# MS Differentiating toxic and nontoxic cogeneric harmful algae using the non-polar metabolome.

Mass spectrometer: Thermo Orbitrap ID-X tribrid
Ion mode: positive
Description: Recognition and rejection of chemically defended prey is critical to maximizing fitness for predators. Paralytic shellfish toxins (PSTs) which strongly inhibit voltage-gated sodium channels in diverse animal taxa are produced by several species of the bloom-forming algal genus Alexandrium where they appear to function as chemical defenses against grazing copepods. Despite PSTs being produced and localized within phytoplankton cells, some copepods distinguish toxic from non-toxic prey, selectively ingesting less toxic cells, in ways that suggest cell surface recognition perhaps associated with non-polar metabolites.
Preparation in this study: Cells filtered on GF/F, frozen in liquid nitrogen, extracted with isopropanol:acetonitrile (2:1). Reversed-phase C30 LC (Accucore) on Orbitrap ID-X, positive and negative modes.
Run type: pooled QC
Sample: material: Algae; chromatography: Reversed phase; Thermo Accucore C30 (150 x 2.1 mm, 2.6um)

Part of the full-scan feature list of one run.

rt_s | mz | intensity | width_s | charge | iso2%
156 | 412.415 | 8.1e5 | 5 | 1 | -
156 | 950.564 | 7.5e5 | 3 | - | -
156 | 828.547 | 7.3e5 | 3 | 1 | -
157 | 678.494 | 2.2e6 | 4 | 1 | 8
157 | 378.358 | 1.9e6 | 3 | 1 | -
157 | 766.526 | 1.4e6 | 4 | 1 | -
157 | 361.331 | 1.3e6 | 3 | 1 | -
157 | 564.447 | 1.0e6 | 3 | 1 | -
157 | 293.248 | 7.6e5 | 3 | 1 | -
157 | 806.557 | 1.3e6 | 3 | 1 | -
157 | 776.438 | 1.2e6 | 3 | 1 | 27
157 | 767.509 | 9.4e5 | 3 | 1 | 102
157 | 826.532 | 6.4e5 | 4 | 1 | -
158 | 385.390 | 1.4e6 | 3 | - | -
158 | 683.449 | 1.4e6 | 3 | 1 | -
158 | 478.389 | 1.3e6 | 3 | 1 | -
158 | 478.410 | 1.0e6 | 3 | 1 | -
158 | 436.342 | 9.2e5 | 3 | - | -
158 | 342.350 | 9.2e5 | 3 | - | -
158 | 612.505 | 7.1e5 | 2 | - | -
158 | 492.405 | 6.6e5 | 3 | - | -
158 | 414.442 | 5.9e5 | 2 | - | -
158 | 681.494 | 5.5e5 | 4 | 2 | -
159 | 363.335 | 4.0e6 | 3 | 1 | -
159 | 992.682 | 3.4e6 | 3 | 1 | 23
159 | 936.568 | 2.8e6 | 3 | 1 | 19
159 | 826.604 | 2.0e6 | 4 | 1 | 11
159 | 806.534 | 1.9e6 | 2 | 1 | 19
159 | 703.680 | 1.7e6 | 3 | 1 | -
159 | 744.541 | 1.6e6 | 3 | 1 | -
159 | 455.334 | 1.6e6 | 3 | 1 | -
159 | 753.612 | 1.4e6 | 3 | 1 | -
159 | 789.636 | 1.1e6 | 3 | 1 | -
159 | 343.263 | 9.4e5 | 4 | - | -
159 | 848.513 | 9.3e5 | 3 | 1 | -
159 | 657.497 | 8.8e5 | 3 | 1 | -
159 | 284.295 | 8.4e5 | 3 | - | -
159 | 465.430 | 7.9e5 | 6 | 1 | -
159 | 1878.090 | 7.5e5 | 2 | - | -
159 | 659.482 | 6.7e5 | 3 | 2 | -
159 | 482.457 | 6.1e5 | 3 | - | -
159 | 877.543 | 5.8e5 | 2 | 1 | -
159 | 922.560 | 5.6e5 | 7 | - | -
159 | 804.562 | 2.9e6 | 3 | - | -
159 | 704.510 | 2.0e6 | 5 | 1 | -
159 | 854.635 | 1.0e6 | 3 | 1 | -
159 | 660.484 | 7.8e5 | 8 | - | -
159 | 881.597 | 6.4e5 | 2 | - | -
159 | 870.569 | 5.5e5 | 7 | - | -
160 | 990.703 | 1.2e6 | 4 | 1 | -
160 | 812.605 | 9.0e5 | 6 | 1 | -
160 | 1018.646 | 8.9e5 | 4 | 1 | -
160 | 822.528 | 8.7e5 | 6 | 1 | 32
160 | 818.578 | 8.1e5 | 4 | - | -
160 | 173.448 | 7.2e5 | 6 | - | -
160 | 1879.603 | 7.2e5 | 3 | 1 | -
160 | 880.594 | 6.6e5 | 4 | - | -
160 | 1884.057 | 6.5e5 | 5 | 1 | 65
160 | 768.583 | 5.7e5 | 4 | 1 | -
160 | 976.599 | 2.0e6 | 3 | 1 | -
160 | 607.436 | 1.6e6 | 4 | 1 | -
160 | 755.521 | 9.4e5 | 3 | 1 | -
160 | 693.472 | 6.7e5 | 3 | - | -
160 | 333.242 | 6.6e5 | 3 | - | -
160 | 754.526 | 6.2e5 | 5 | 1 | 86
160 | 1803.573 | 5.8e5 | 3 | - | -
161 | 798.588 | 1.5e6 | 6 | 1 | 17
161 | 868.570 | 1.4e6 | 4 | 1 | -
161 | 1032.662 | 1.1e6 | 3 | 1 | -
161 | 875.584 | 1.0e6 | 3 | 1 | -
161 | 1709.012 | 1.0e6 | 3 | 1 | 75
161 | 726.552 | 1.0e6 | 4 | - | -
161 | 727.555 | 8.9e5 | 2 | - | -
161 | 668.489 | 8.2e5 | 6 | 1 | -
161 | 900.598 | 5.5e5 | 4 | - | -
161 | 766.583 | 2.0e6 | 4 | 1 | -
161 | 880.540 | 9.8e5 | 3 | 1 | -
161 | 684.484 | 8.7e5 | 4 | - | -
161 | 502.410 | 6.9e5 | 5 | - | -
161 | 974.564 | 6.8e5 | 5 | 1 | -
161 | 976.651 | 5.9e5 | 3 | 1 | -
161 | 808.573 | 5.3e5 | 4 | - | -
162 | 708.484 | 1.6e6 | 6 | 1 | -
162 | 593.441 | 1.3e6 | 4 | 1 | -
162 | 869.648 | 6.0e5 | 3 | 1 | -
162 | 690.473 | 5.7e5 | 6 | 1 | -
162 | 173.449 | 5.6e5 | 10 | - | -
162 | 583.415 | 4.6e6 | 4 | 1 | 9
162 | 828.599 | 3.6e6 | 4 | 1 | -
162 | 712.572 | 1.8e6 | 3 | 1 | -
162 | 748.536 | 1.3e6 | 3 | 1 | -
162 | 538.145 | 1.2e6 | 3 | 1 | 27
162 | 654.515 | 1.0e6 | 3 | 1 | -
162 | 654.494 | 8.3e5 | 6 | 1 | -
162 | 756.541 | 7.3e5 | 5 | - | -
162 | 561.415 | 7.2e5 | 3 | - | -
162 | 770.557 | 7.0e5 | 4 | 1 | -
162 | 713.439 | 6.9e5 | 4 | - | -
162 | 820.572 | 6.5e5 | 2 | 1 | -
162 | 565.404 | 5.6e5 | 7 | - | -
163 | 698.557 | 2.2e6 | 3 | 1 | -
163 | 730.583 | 1.9e6 | 4 | 1 | -
163 | 656.510 | 1.5e6 | 4 | 1 | -
163 | 478.389 | 1.5e6 | 4 | 1 | -
163 | 416.373 | 1.3e6 | 4 | - | -
163 | 436.342 | 1.2e6 | 3 | 1 | -
163 | 724.557 | 1.1e6 | 4 | 1 | -
163 | 611.452 | 8.0e5 | 4 | 1 | -
163 | 800.567 | 7.0e5 | 3 | 1 | -
163 | 521.118 | 7.0e5 | 3 | - | -
163 | 279.159 | 5.8e5 | 5 | - | -
163 | 659.450 | 5.4e5 | 6 | - | -
163 | 633.434 | 3.2e6 | 4 | 1 | -
163 | 413.266 | 3.2e6 | 4 | 1 | -
163 | 393.298 | 2.3e6 | 5 | 1 | -
163 | 388.342 | 1.3e6 | 9 | 1 | -
163 | 492.405 | 9.7e5 | 3 | - | -
164 | 866.635 | 1.3e6 | 3 | 1 | -
164 | 625.425 | 1.2e6 | 5 | 1 | -
164 | 864.656 | 1.1e6 | 4 | 1 | -
164 | 697.444 | 8.9e5 | 3 | 1 | -
164 | 540.499 | 7.9e5 | 6 | - | -
164 | 810.573 | 6.1e5 | 6 | - | -
164 | 661.465 | 5.4e5 | 3 | - | -
165 | 381.298 | 4.0e6 | 2 | - | -
165 | 621.311 | 3.0e6 | 3 | 1 | -
165 | 708.415 | 2.9e6 | 3 | 1 | 15
165 | 643.292 | 2.6e6 | 2 | 1 | -
165 | 722.431 | 2.3e6 | 3 | 1 | -
165 | 746.596 | 2.0e6 | 2 | - | -
165 | 647.449 | 1.7e6 | 3 | 1 | 26
165 | 739.606 | 1.6e6 | 2 | 1 | -
165 | 741.640 | 1.3e6 | 2 | - | -
165 | 764.606 | 1.2e6 | 2 | - | -
165 | 402.339 | 1.1e6 | 2 | - | -
165 | 759.651 | 1.0e6 | 2 | - | -
165 | 715.455 | 1.0e6 | 3 | 1 | -
165 | 666.368 | 1.0e6 | 3 | 1 | -
165 | 769.574 | 9.8e5 | 2 | - | -
165 | 777.456 | 9.3e5 | 3 | 1 | -
165 | 396.347 | 9.1e5 | 3 | 1 | -
165 | 714.552 | 7.2e5 | 3 | 1 | -
165 | 259.190 | 7.0e5 | 7 | - | -
165 | 376.342 | 6.9e5 | 3 | - | -
165 | 341.305 | 6.3e5 | 3 | - | -
165 | 956.543 | 6.1e5 | 2 | - | -
165 | 702.552 | 5.9e5 | 2 | - | -
165 | 764.568 | 5.7e5 | 4 | - | -
165 | 647.428 | 5.4e5 | 5 | - | -
165 | 578.445 | 5.4e5 | 4 | - | -
165 | 372.319 | 3.5e6 | 10 | - | -
165 | 772.500 | 2.9e6 | 3 | 1 | -
165 | 710.499 | 2.6e6 | 7 | 1 | -
165 | 359.316 | 1.0e6 | 3 | - | -
166 | 732.541 | 1.2e6 | 4 | 1 | -
166 | 1150.794 | 1.0e6 | 3 | 1 | -
166 | 904.524 | 7.4e5 | 3 | 1 | -
166 | 694.466 | 6.6e5 | 3 | - | -
166 | 1155.749 | 6.2e5 | 2 | - | -
166 | 760.500 | 8.0e5 | 3 | 1 | -
166 | 850.560 | 7.8e5 | 4 | - | -
167 | 331.227 | 3.3e6 | 3 | 1 | -
167 | 767.474 | 1.5e6 | 4 | 1 | 18
167 | 868.593 | 1.2e6 | 4 | 1 | -
167 | 696.484 | 8.9e5 | 4 | 1 | -
167 | 680.531 | 6.3e5 | 6 | - | -
167 | 1741.050 | 2.3e6 | 3 | 1 | 73
167 | 854.578 | 1.8e6 | 4 | 1 | -
167 | 173.448 | 1.0e6 | 4 | - | -
167 | 695.508 | 8.1e5 | 7 | - | -
168 | 1555.921 | 4.5e6 | 4 | 1 | 54
168 | 754.477 | 3.8e6 | 4 | 1 | 7
168 | 794.556 | 2.4e6 | 3 | 1 | -
168 | 642.494 | 2.1e6 | 6 | 1 | -
168 | 810.496 | 1.4e6 | 4 | 1 | 24
168 | 811.511 | 1.2e6 | 3 | 1 | -
168 | 956.682 | 1.1e6 | 4 | 1 | -
168 | 886.583 | 6.2e5 | 6 | 1 | -
168 | 886.536 | 6.0e5 | 6 | - | -
168 | 806.432 | 5.6e5 | 4 | - | -
168 | 805.429 | 5.5e5 | 6 | - | -
168 | 949.722 | 5.3e5 | 3 | - | -
168 | 756.541 | 3.7e6 | 3 | 1 | 15
168 | 692.488 | 1.8e6 | 9 | 1 | -
168 | 680.510 | 7.6e5 | 4 | - | -
168 | 610.468 | 6.9e5 | 5 | - | -
168 | 458.420 | 6.5e5 | 4 | - | -
168 | 515.431 | 5.3e5 | 2 | - | -
169 | 806.557 | 2.5e6 | 3 | 1 | 13
169 | 728.567 | 2.0e6 | 4 | 1 | -
169 | 694.504 | 1.6e6 | 7 | - | -
169 | 979.539 | 8.6e5 | 5 | 1 | -
169 | 662.499 | 7.8e5 | 9 | 1 | -
169 | 904.693 | 6.6e5 | 4 | 1 | -
169 | 787.555 | 5.8e5 | 4 | - | -
169 | 596.452 | 5.6e5 | 5 | - | -
170 | 367.336 | 1.1e6 | 3 | - | -
170 | 698.557 | 5.8e5 | 3 | - | -
170 | 1006.698 | 5.8e5 | 4 | 1 | -
170 | 478.389 | 1.1e6 | 4 | 1 | -
170 | 946.640 | 8.3e5 | 3 | 1 | -
170 | 934.641 | 7.8e5 | 4 | - | -
171 | 874.640 | 1.1e6 | 4 | - | -
171 | 706.525 | 9.3e5 | 4 | - | -
171 | 734.557 | 6.0e5 | 3 | - | -
171 | 884.667 | 5.8e5 | 3 | - | -
171 | 850.583 | 5.6e5 | 3 | 1 | -
171 | 774.516 | 3.9e6 | 3 | 1 | 19
171 | 700.536 | 3.1e6 | 4 | 1 | 14
171 | 736.515 | 1.9e6 | 7 | 1 | -
171 | 1002.596 | 6.0e5 | 6 | 1 | -
171 | 463.378 | 5.8e5 | 2 | - | -
172 | 814.547 | 4.5e6 | 6 | 1 | 18
172 | 333.242 | 2.6e6 | 4 | - | -
172 | 784.573 | 1.8e6 | 4 | 1 | -
172 | 904.724 | 1.3e6 | 4 | - | -
172 | 750.552 | 1.1e6 | 4 | - | -
172 | 870.609 | 9.5e5 | 4 | - | -
172 | 635.467 | 8.3e5 | 4 | - | -
172 | 1004.631 | 7.5e5 | 6 | 1 | -
172 | 623.536 | 7.1e5 | 2 | 1 | -
172 | 940.651 | 6.9e5 | 3 | 1 | -
172 | 1046.677 | 6.4e5 | 3 | 1 | -
172 | 988.664 | 5.7e5 | 4 | - | -
172 | 636.470 | 5.6e5 | 3 | - | -
172 | 1060.693 | 5.5e5 | 4 | 1 | -
172 | 1935.165 | 4.6e6 | 4 | 1 | 86
172 | 813.526 | 2.7e6 | 4 | 1 | 16
172 | 866.672 | 2.1e6 | 4 | 1 | 20
172 | 868.651 | 1.8e6 | 4 | 1 | -
172 | 769.489 | 1.6e6 | 4 | 1 | -
172 | 856.593 | 1.3e6 | 4 | 1 | -
172 | 751.555 | 9.6e5 | 3 | - | -
172 | 574.468 | 8.7e5 | 4 | 1 | -
172 | 1568.053 | 6.8e5 | 4 | 1 | 60
172 | 849.628 | 6.6e5 | 4 | - | -
173 | 688.536 | 2.5e6 | 4 | 1 | -
173 | 340.357 | 1.5e6 | 4 | - | -
173 | 742.477 | 6.5e5 | 4 | - | -
173 | 807.445 | 6.3e5 | 5 | - | -
173 | 864.575 | 6.1e5 | 8 | - | -
173 | 841.579 | 6.1e5 | 3 | - | -
173 | 744.541 | 3.1e6 | 3 | 1 | -
173 | 850.560 | 2.0e6 | 6 | 1 | 38
173 | 713.518 | 1.0e6 | 6 | 1 | -
173 | 902.614 | 8.1e5 | 7 | 1 | -
173 | 334.246 | 7.9e5 | 4 | - | -
173 | 341.361 | 6.0e5 | 3 | - | -
174 | 988.599 | 2.2e6 | 3 | 1 | 18
174 | 905.574 | 1.1e6 | 3 | 1 | -
174 | 840.640 | 1.0e6 | 3 | 1 | -
174 | 173.449 | 7.1e5 | 4 | - | -
174 | 530.442 | 6.9e5 | 4 | - | -
174 | 812.512 | 6.4e5 | 6 | - | -
175 | 975.667 | 1.2e6 | 3 | - | -
175 | 1750.035 | 9.1e5 | 6 | 1 | -
175 | 983.574 | 8.5e5 | 4 | 1 | -
175 | 848.625 | 7.0e5 | 6 | - | -
175 | 908.625 | 6.0e5 | 4 | - | -
175 | 437.483 | 3.6e6 | 4 | 1 | -
175 | 712.515 | 2.2e6 | 7 | - | -
175 | 696.520 | 1.9e6 | 3 | 1 | -
175 | 612.483 | 1.4e6 | 4 | 1 | -
175 | 804.264 | 1.3e6 | 3 | 1 | 28
175 | 880.651 | 1.3e6 | 3 | 1 | -
175 | 1000.599 | 1.3e6 | 3 | 1 | -
175 | 718.504 | 1.1e6 | 2 | 1 | -
175 | 354.409 | 9.3e5 | 4 | 1 | -
175 | 830.578 | 8.6e5 | 3 | 1 | -
175 | 776.568 | 8.4e5 | 2 | 1 | -
175 | 772.615 | 6.0e5 | 3 | 1 | -
175 | 642.473 | 5.7e5 | 3 | 1 | -
175 | 824.523 | 5.7e5 | 2 | - | -
175 | 803.243 | 5.5e5 | 4 | 1 | -
176 | 780.493 | 2.7e6 | 3 | 1 | 12
176 | 612.163 | 2.7e6 | 8 | - | -
176 | 772.573 | 1.5e6 | 3 | 1 | -
176 | 958.698 | 1.2e6 | 6 | 1 | 31
176 | 958.558 | 7.3e5 | 3 | - | -
177 | 437.435 | 5.5e5 | 9 | 1 | -
177 | 875.635 | 1.2e6 | 3 | 1 | 19
177 | 506.441 | 6.7e5 | 3 | 1 | -
178 | 796.615 | 2.4e6 | 4 | 1 | -
178 | 391.366 | 1.6e6 | 3 | 1 | -
178 | 759.661 | 1.1e6 | 6 | 1 | 17
178 | 767.486 | 1.0e6 | 3 | 1 | -
178 | 413.421 | 8.1e5 | 4 | 1 | -
178 | 759.743 | 7.2e5 | 2 | 1 | -
178 | 442.473 | 7.1e5 | 4 | 1 | -
178 | 710.578 | 6.7e5 | 3 | 1 | -
178 | 414.442 | 6.4e5 | 4 | - | -
178 | 793.486 | 2.5e6 | 3 | 1 | 13
178 | 846.609 | 1.9e6 | 3 | 1 | -
178 | 871.620 | 1.8e6 | 3 | 1 | 21
178 | 699.460 | 5.6e5 | 4 | 1 | -
179 | 790.562 | 5.6e5 | 7 | - | -
179 | 1006.698 | 9.2e5 | 4 | 1 | -
180 | 762.531 | 3.6e6 | 6 | 1 | 13
180 | 1611.983 | 2.0e6 | 3 | 1 | 65
180 | 720.541 | 1.5e6 | 5 | 1 | 25
180 | 838.527 | 1.2e6 | 3 | 1 | -
180 | 706.719 | 1.2e6 | 5 | 1 | 15
180 | 1163.881 | 1.2e6 | 3 | 1 | 36
180 | 614.161 | 7.6e5 | 8 | - | -
180 | 1228.705 | 5.7e5 | 5 | 1 | -
180 | 524.504 | 5.3e5 | 4 | 1 | -
180 | 1583.027 | 5.3e5 | 2 | 1 | -
181 | 1607.028 | 4.6e6 | 3 | 1 | 63
181 | 752.567 | 3.0e6 | 3 | 1 | 10
181 | 746.536 | 2.8e6 | 4 | 1 | -
181 | 633.451 | 1.9e6 | 4 | 1 | 12
181 | 732.541 | 1.2e6 | 3 | 1 | -
181 | 613.163 | 1.0e6 | 9 | 1 | -
181 | 882.609 | 9.8e5 | 3 | 1 | 54
181 | 896.625 | 7.5e5 | 3 | 1 | -
181 | 1751.052 | 7.4e5 | 3 | 1 | 62
181 | 795.505 | 6.2e5 | 3 | - | -
181 | 331.227 | 6.1e5 | 3 | - | -
181 | 870.588 | 5.9e5 | 3 | - | -
181 | 600.484 | 5.7e5 | 2 | - | -
181 | 359.258 | 5.6e5 | 3 | - | -
181 | 801.553 | 4.0e6 | 3 | 1 | 18
181 | 771.588 | 2.3e6 | 3 | 1 | -
181 | 974.648 | 1.5e6 | 3 | 1 | -
181 | 621.473 | 9.6e5 | 6 | - | -
181 | 839.542 | 9.0e5 | 3 | 1 | -
181 | 1007.860 | 6.8e5 | 3 | 1 | -
181 | 670.525 | 6.7e5 | 3 | 1 | -
181 | 696.520 | 6.5e5 | 5 | - | -
181 | 714.531 | 6.3e5 | 4 | 1 | -
182 | 752.589 | 2.7e6 | 4 | 1 | 12
182 | 662.499 | 1.8e6 | 4 | 1 | -
182 | 508.556 | 8.8e5 | 4 | - | -
182 | 774.567 | 5.5e5 | 4 | 1 | -
182 | 736.572 | 2.9e6 | 3 | 1 | -
182 | 824.531 | 1.5e6 | 3 | 1 | 16
182 | 324.326 | 7.0e5 | 4 | - | -
183 | 828.599 | 1.5e6 | 4 | 1 | -
183 | 744.520 | 1.4e6 | 4 | 1 | -
183 | 666.552 | 1.4e6 | 3 | 1 | -
183 | 589.446 | 8.7e5 | 5 | - | -
183 | 751.491 | 5.6e5 | 8 | - | -
183 | 726.588 | 4.4e6 | 6 | 1 | -
183 | 740.604 | 3.3e6 | 6 | 1 | 10
183 | 684.541 | 3.1e6 | 5 | 1 | -
183 | 978.615 | 2.8e6 | 4 | 1 | 21
183 | 606.476 | 1.3e6 | 6 | - | -
183 | 830.508 | 1.1e6 | 3 | 1 | -
183 | 667.455 | 6.4e5 | 6 | - | -
183 | 904.723 | 6.1e5 | 4 | - | -
183 | 1525.095 | 5.9e5 | 3 | 1 | -
183 | 772.551 | 5.7e5 | 3 | - | -
183 | 683.521 | 5.7e5 | 5 | - | -
184 | 419.316 | 8.1e5 | 12 | - | -
184 | 909.679 | 8.9e5 | 3 | 1 | -
184 | 686.182 | 8.7e5 | 4 | - | -
184 | 687.182 | 6.3e5 | 3 | - | -
185 | 758.557 | 3.5e6 | 4 | 1 | -
185 | 661.465 | 3.1e6 | 3 | 1 | 14
185 | 1066.652 | 3.1e6 | 3 | 1 | 24
185 | 682.525 | 1.5e6 | 6 | 1 | -
185 | 793.486 | 1.1e6 | 3 | 1 | -
185 | 660.504 | 9.6e5 | 2 | - | -
185 | 639.483 | 6.8e5 | 5 | - | -
185 | 651.460 | 6.7e5 | 4 | 1 | -
186 | 708.562 | 3.0e6 | 4 | 1 | 17
186 | 338.342 | 1.8e6 | 4 | 1 | -
186 | 675.676 | 1.4e6 | 3 | 1 | -
186 | 868.570 | 1.3e6 | 3 | 1 | -
186 | 742.583 | 7.5e5 | 5 | - | -
186 | 687.481 | 7.3e5 | 3 | - | -
186 | 752.604 | 6.9e5 | 7 | - | -
186 | 822.609 | 6.9e5 | 3 | 1 | -
186 | 614.499 | 6.7e5 | 4 | - | -
186 | 713.517 | 5.3e5 | 5 | - | -
186 | 646.504 | 8.8e5 | 9 | 1 | -
186 | 882.667 | 6.8e5 | 6 | - | -
187 | 173.448 | 1.1e6 | 7 | - | -
187 | 840.543 | 7.3e5 | 4 | - | -
187 | 627.462 | 6.6e5 | 4 | 1 | -
187 | 796.572 | 5.6e5 | 9 | - | -
187 | 784.573 | 5.4e5 | 6 | - | -
187 | 1616.015 | 2.4e6 | 3 | 1 | 60
187 | 635.467 | 2.0e6 | 3 | 1 | -
187 | 333.242 | 7.2e5 | 4 | - | -
187 | 644.488 | 6.0e5 | 7 | 1 | -
187 | 742.562 | 5.5e5 | 6 | - | -
188 | 842.578 | 3.5e6 | 4 | 1 | 12
188 | 1439.022 | 2.1e6 | 3 | 1 | 55
188 | 760.573 | 1.5e6 | 4 | 1 | -
188 | 835.476 | 8.3e5 | 3 | - | -
188 | 884.625 | 8.1e5 | 4 | 1 | -
188 | 622.423 | 7.8e5 | 2 | - | -
188 | 740.546 | 6.6e5 | 6 | - | -
188 | 898.640 | 6.1e5 | 4 | 1 | -
188 | 774.610 | 5.4e5 | 3 | - | -
188 | 792.898 | 5.3e5 | 3 | - | -
188 | 670.468 | 2.7e6 | 3 | 1 | -
188 | 622.525 | 1.9e6 | 4 | 1 | -
188 | 841.557 | 7.0e5 | 4 | - | -
